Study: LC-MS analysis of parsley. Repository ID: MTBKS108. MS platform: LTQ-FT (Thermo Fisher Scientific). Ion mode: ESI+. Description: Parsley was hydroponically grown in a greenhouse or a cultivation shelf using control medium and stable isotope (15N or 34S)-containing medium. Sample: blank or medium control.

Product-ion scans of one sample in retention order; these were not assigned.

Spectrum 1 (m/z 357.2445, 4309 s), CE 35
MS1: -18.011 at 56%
245.284 / 8
296.312 / 7
314.324 / 5
321.393 / 6
339.363 / 100

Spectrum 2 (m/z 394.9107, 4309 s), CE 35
348.344 / 7
376.315 / 16
377.366 / 100

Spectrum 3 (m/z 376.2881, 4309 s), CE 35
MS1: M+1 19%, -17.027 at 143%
148.977 / 5
179.011 / 6
182.874 / 5
191.887 / 8
204.093 / 6
207.162 / 7
218.268 / 5
235.182 / 5
246.929 / 4
257.213 / 15
261.874 / 4
269.743 / 6
273.165 / 9
275.096 / 10
279.821 / 4
288.845 / 6
294.906 / 8
305.749 / 7
317.247 / 4
318.176 / 5
320.828 / 12
327.078 / 6
332.859 / 13
334.923 / 32
336.032 / 8
340.902 / 36
343.284 / 5
352.726 / 6
353.795 / 12
358.202 / 100
359.146 / 39
360.212 / 10
363.306 / 5
367.020 / 29

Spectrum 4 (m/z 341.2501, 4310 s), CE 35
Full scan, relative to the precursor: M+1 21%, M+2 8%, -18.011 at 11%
325.330 / 100

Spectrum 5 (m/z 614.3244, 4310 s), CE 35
280.106 / 5
353.279 / 5
359.221 / 10
369.285 / 12
379.081 / 5
398.290 / 5
468.182 / 8
473.081 / 9
486.666 / 12
487.830 / 7
489.283 / 10
508.390 / 5
512.206 / 5
514.501 / 5
521.579 / 5
531.492 / 9
542.138 / 14
545.646 / 14
549.887 / 7
554.055 / 8
558.483 / 5
563.504 / 7
567.621 / 22
570.934 / 7
574.367 / 10
578.347 / 6
581.427 / 10
583.963 / 5
586.556 / 6
589.875 / 10
590.864 / 9
593.808 / 11
595.367 / 47
596.392 / 100
597.428 / 13
599.418 / 6

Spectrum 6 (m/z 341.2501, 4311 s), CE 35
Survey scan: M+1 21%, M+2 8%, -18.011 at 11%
121.007 / 4
323.236 / 85
324.305 / 100

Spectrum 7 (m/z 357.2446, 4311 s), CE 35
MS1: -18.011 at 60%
296.244 / 5
315.684 / 5
321.241 / 5
339.283 / 100
340.403 / 4

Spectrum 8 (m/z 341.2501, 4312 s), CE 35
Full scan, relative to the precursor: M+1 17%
307.298 / 5
325.317 / 100

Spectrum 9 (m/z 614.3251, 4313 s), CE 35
270.280 / 8
280.244 / 8
281.142 / 7
291.270 / 7
337.221 / 6
356.182 / 9
375.462 / 7
395.417 / 14
410.965 / 12
413.197 / 9
417.015 / 12
424.217 / 10
426.743 / 6
431.018 / 6
438.423 / 21
441.500 / 24
461.807 / 9
475.777 / 13
486.387 / 6
497.710 / 7
508.001 / 7
509.873 / 32
519.633 / 23
541.918 / 14
544.400 / 6
551.123 / 11
555.598 / 11
567.285 / 10
568.008 / 30
582.090 / 6
584.580 / 16
595.727 / 55
596.422 / 100
597.286 / 37
604.280 / 17
605.163 / 29

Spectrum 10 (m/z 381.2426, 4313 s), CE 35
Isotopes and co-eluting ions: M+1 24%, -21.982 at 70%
363.313 / 100

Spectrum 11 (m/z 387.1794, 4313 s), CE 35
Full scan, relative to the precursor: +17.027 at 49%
119.057 / 24
127.074 / 35
134.929 / 7
137.041 / 12
145.030 / 10
193.227 / 5
197.245 / 4
203.031 / 5
216.243 / 4
230.908 / 6
233.057 / 19
245.243 / 11
254.967 / 6
263.144 / 49
265.194 / 23
273.196 / 12
281.064 / 71
284.983 / 5
291.366 / 6
323.348 / 5
325.806 / 7
327.286 / 33
340.416 / 71
341.421 / 38
345.304 / 11
355.231 / 4
358.332 / 5
369.306 / 100
371.370 / 5
377.305 / 6
378.267 / 5

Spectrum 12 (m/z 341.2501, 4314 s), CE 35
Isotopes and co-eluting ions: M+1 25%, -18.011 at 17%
324.349 / 15
325.325 / 100

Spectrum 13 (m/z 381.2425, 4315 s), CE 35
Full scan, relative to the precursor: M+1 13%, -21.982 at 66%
321.280 / 5
363.375 / 100

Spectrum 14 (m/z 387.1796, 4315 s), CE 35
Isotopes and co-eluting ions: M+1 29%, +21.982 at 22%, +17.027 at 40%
118.991 / 25
127.009 / 32
136.950 / 15
145.068 / 34
185.063 / 6
223.221 / 7
230.063 / 14
233.043 / 21
245.022 / 15
255.246 / 5
263.074 / 54
265.177 / 46
271.236 / 6
281.134 / 100
315.343 / 9
323.140 / 7
324.330 / 8
328.245 / 7
340.415 / 70
341.331 / 36
346.123 / 9
351.329 / 13
351.996 / 6
369.307 / 77
377.776 / 15
378.395 / 6
380.259 / 6

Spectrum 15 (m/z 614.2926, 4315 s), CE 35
257.275 / 9
305.250 / 27
307.333 / 7
318.287 / 7
323.287 / 6
383.952 / 6
456.328 / 10
457.551 / 11
460.049 / 10
477.556 / 7
487.469 / 8
495.508 / 6
507.558 / 7
511.052 / 15
515.312 / 7
521.399 / 17
533.121 / 7
550.459 / 23
551.582 / 6
553.699 / 9
555.639 / 7
560.283 / 12
561.157 / 7
567.749 / 19
568.470 / 15
569.390 / 24
570.408 / 17
573.078 / 15
578.030 / 19
581.314 / 10
587.156 / 8
591.934 / 7
593.143 / 8
595.971 / 100
596.772 / 46
597.552 / 7

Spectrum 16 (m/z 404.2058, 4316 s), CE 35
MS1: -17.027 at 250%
337.140 / 7
341.419 / 32
355.367 / 16
358.117 / 8
385.372 / 13
386.353 / 30
387.221 / 100

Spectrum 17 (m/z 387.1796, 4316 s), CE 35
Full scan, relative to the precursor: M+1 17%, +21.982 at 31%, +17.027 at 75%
119.119 / 37
126.985 / 29
137.005 / 7
144.983 / 19
203.012 / 6
223.198 / 15
233.162 / 29
245.060 / 13
263.123 / 52
265.195 / 30
275.246 / 4
281.171 / 100
315.293 / 4
317.159 / 4
351.406 / 8
368.422 / 33
369.323 / 57

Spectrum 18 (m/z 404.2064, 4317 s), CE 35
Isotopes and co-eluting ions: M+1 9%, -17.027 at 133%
152.911 / 6
337.266 / 7
341.332 / 26
355.120 / 14
368.955 / 7
386.471 / 37
387.190 / 100

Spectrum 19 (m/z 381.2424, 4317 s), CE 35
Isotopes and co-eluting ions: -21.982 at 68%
363.326 / 100

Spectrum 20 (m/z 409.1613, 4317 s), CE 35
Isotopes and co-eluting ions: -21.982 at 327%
289.150 / 27
314.198 / 4
353.150 / 5
368.034 / 5
372.772 / 6
390.435 / 100
391.338 / 76

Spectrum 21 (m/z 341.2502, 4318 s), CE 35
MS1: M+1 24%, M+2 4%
247.307 / 5
323.293 / 58
324.293 / 100

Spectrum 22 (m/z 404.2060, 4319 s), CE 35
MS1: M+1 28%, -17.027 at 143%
341.331 / 10
355.044 / 5
385.341 / 4
387.032 / 100

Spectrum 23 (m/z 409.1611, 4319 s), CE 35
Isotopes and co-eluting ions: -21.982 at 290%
289.219 / 41
315.155 / 4
367.789 / 9
372.452 / 7
379.323 / 6
390.428 / 100
391.392 / 71

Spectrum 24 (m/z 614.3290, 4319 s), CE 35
225.020 / 19
299.330 / 13
302.269 / 16
315.350 / 16
336.393 / 13
346.667 / 26
349.820 / 11
359.416 / 19
365.178 / 11
367.226 / 12
371.378 / 14
382.351 / 24
411.483 / 21
459.495 / 15
467.347 / 22
498.184 / 20
508.618 / 31
519.269 / 17
525.976 / 21
543.572 / 29
553.196 / 11
554.525 / 16
555.425 / 13
558.544 / 11
559.803 / 13
567.596 / 55
569.700 / 55
572.330 / 22
579.556 / 21
585.833 / 22
586.824 / 34
595.468 / 84
596.283 / 100
597.065 / 76
597.702 / 18
605.046 / 36

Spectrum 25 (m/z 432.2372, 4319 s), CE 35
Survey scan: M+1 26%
263.028 / 5
266.984 / 7
281.149 / 5
369.203 / 9
387.162 / 100
413.374 / 17
414.473 / 7

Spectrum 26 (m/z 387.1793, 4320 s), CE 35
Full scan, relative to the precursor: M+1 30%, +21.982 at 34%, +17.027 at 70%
119.061 / 46
120.001 / 12
126.979 / 73
128.029 / 34
144.899 / 18
187.092 / 7
214.973 / 8
223.240 / 8
225.231 / 8
233.036 / 20
234.000 / 14
245.074 / 31
246.280 / 21
263.045 / 74
264.182 / 84
265.207 / 42
266.196 / 34
281.111 / 82
282.183 / 100
316.223 / 10
324.945 / 10
327.385 / 24
328.265 / 8
329.038 / 7
337.256 / 17
341.424 / 34
348.138 / 14
352.107 / 15
357.339 / 8
358.387 / 7
364.221 / 8
365.951 / 8
370.295 / 78
371.166 / 19
373.714 / 12
378.773 / 23

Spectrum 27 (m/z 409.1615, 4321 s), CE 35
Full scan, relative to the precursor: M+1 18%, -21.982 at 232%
289.102 / 62
349.277 / 7
351.270 / 6
365.373 / 4
373.348 / 5
379.332 / 8
390.401 / 100
391.332 / 84
393.283 / 4

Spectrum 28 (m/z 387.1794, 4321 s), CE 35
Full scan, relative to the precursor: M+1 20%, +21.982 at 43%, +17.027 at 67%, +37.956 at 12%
118.991 / 48
120.069 / 24
127.166 / 40
128.081 / 24
137.163 / 16
145.070 / 17
204.127 / 8
221.876 / 5
224.239 / 14
233.024 / 19
234.158 / 29
245.135 / 10
246.127 / 15
261.244 / 8
262.040 / 8
263.082 / 32
264.132 / 58
265.159 / 17
266.176 / 32
281.209 / 64
282.227 / 100
288.164 / 8
296.713 / 6
311.299 / 6
325.124 / 8
331.666 / 10
341.287 / 35
358.352 / 10
359.229 / 8
363.732 / 5
368.710 / 13
369.693 / 21
370.367 / 75
371.162 / 23
378.806 / 10
379.858 / 6

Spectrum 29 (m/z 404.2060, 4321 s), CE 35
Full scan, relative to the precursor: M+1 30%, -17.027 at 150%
136.874 / 5
154.864 / 4
330.901 / 5
341.388 / 15
342.282 / 5
347.260 / 5
355.307 / 4
358.836 / 6
388.262 / 100
395.929 / 8

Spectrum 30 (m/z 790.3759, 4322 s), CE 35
243.883 / 16
310.313 / 10
373.745 / 19
400.473 / 32
411.426 / 19
429.367 / 13
460.398 / 14
511.078 / 50
536.063 / 22
537.046 / 32
545.622 / 33
565.008 / 16
580.926 / 16
583.617 / 10
626.953 / 65
632.614 / 24
651.805 / 12
656.410 / 10
663.686 / 22
670.001 / 19
672.463 / 60
692.002 / 100
718.491 / 22
736.397 / 24
743.549 / 24
744.438 / 82
746.725 / 68
747.477 / 35
754.123 / 39
755.312 / 16
763.916 / 11
771.660 / 86
772.518 / 88
773.249 / 69
773.849 / 11
780.978 / 69

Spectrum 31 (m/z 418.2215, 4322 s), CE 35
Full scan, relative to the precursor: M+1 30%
281.193 / 7
387.145 / 100
399.330 / 8
400.349 / 5

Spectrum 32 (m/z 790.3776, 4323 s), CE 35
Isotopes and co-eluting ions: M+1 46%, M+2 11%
269.055 / 9
352.389 / 16
399.108 / 10
407.189 / 6
427.334 / 10
508.266 / 18
546.688 / 6
571.473 / 8
579.284 / 9
638.423 / 18
643.835 / 9
683.752 / 15
696.286 / 13
705.116 / 7
728.259 / 8
731.892 / 8
735.715 / 5
741.470 / 19
743.478 / 20
744.644 / 40
769.978 / 24
771.616 / 100
772.526 / 87
773.354 / 22

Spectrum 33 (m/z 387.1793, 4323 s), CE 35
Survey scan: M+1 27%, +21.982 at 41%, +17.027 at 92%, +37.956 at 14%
119.019 / 32
120.014 / 17
127.074 / 44
128.039 / 17
137.098 / 9
138.043 / 10
144.999 / 16
173.010 / 5
174.202 / 5
203.002 / 8
227.171 / 8
233.090 / 14
233.930 / 25
244.991 / 5
246.066 / 14
262.935 / 60
264.168 / 51
265.083 / 15
266.205 / 36
281.102 / 57
282.126 / 100
314.345 / 5
315.332 / 7
327.332 / 6
333.246 / 4
347.008 / 5
357.214 / 4
368.049 / 6
369.295 / 30
370.304 / 70
374.732 / 5

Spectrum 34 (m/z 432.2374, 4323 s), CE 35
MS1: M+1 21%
263.099 / 4
267.137 / 4
281.029 / 11
369.252 / 10
387.146 / 100
413.297 / 10
414.310 / 6

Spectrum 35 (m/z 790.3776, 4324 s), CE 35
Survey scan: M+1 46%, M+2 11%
265.116 / 9
331.180 / 13
402.294 / 13
435.246 / 10
456.808 / 53
470.331 / 20
471.471 / 5
508.308 / 8
512.511 / 9
547.480 / 5
555.703 / 25
561.402 / 16
586.665 / 24
613.554 / 39
639.185 / 11
664.631 / 18
670.882 / 47
674.502 / 23
683.378 / 10
697.228 / 14
708.893 / 6
743.191 / 10
745.365 / 49
748.029 / 21
750.677 / 10
753.112 / 11
754.482 / 13
755.338 / 79
758.819 / 17
763.042 / 65
764.263 / 5
768.353 / 49
772.700 / 100
773.684 / 91
774.624 / 23
788.029 / 10

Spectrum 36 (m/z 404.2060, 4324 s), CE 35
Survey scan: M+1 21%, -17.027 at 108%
341.242 / 5
355.182 / 4
359.340 / 4
388.008 / 100

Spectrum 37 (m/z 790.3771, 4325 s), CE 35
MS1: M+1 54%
310.380 / 16
421.440 / 17
447.350 / 11
471.356 / 6
507.348 / 20
518.256 / 6
522.170 / 16
536.876 / 21
550.029 / 12
584.290 / 9
638.882 / 20
652.905 / 10
658.499 / 24
659.679 / 12
669.081 / 9
674.929 / 4
678.619 / 16
724.843 / 20
728.474 / 15
731.761 / 7
737.258 / 7
745.181 / 10
747.235 / 15
754.182 / 34
761.601 / 31
763.172 / 7
770.182 / 46
772.123 / 100
772.986 / 54
773.601 / 9
781.782 / 38
788.802 / 10

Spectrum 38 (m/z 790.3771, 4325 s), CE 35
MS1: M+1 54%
305.161 / 12
315.278 / 4
349.661 / 11
381.289 / 5
415.281 / 35
449.403 / 8
480.412 / 14
489.469 / 16
509.949 / 41
513.523 / 14
551.419 / 18
554.608 / 9
591.554 / 18
621.138 / 22
625.267 / 20
627.501 / 14
652.853 / 11
653.570 / 24
663.074 / 7
671.591 / 15
672.930 / 42
683.119 / 16
715.381 / 11
723.572 / 5
745.120 / 27
747.376 / 11
749.507 / 21
751.658 / 6
755.119 / 41
755.741 / 16
768.525 / 48
772.619 / 100
773.593 / 26
776.927 / 45

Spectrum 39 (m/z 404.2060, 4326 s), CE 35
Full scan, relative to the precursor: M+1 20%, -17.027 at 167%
341.407 / 9
344.963 / 4
355.275 / 7
386.380 / 10
387.288 / 40
388.223 / 100

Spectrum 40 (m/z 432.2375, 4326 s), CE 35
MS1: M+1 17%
267.069 / 5
281.069 / 11
369.155 / 7
387.203 / 100
413.393 / 9
414.395 / 5
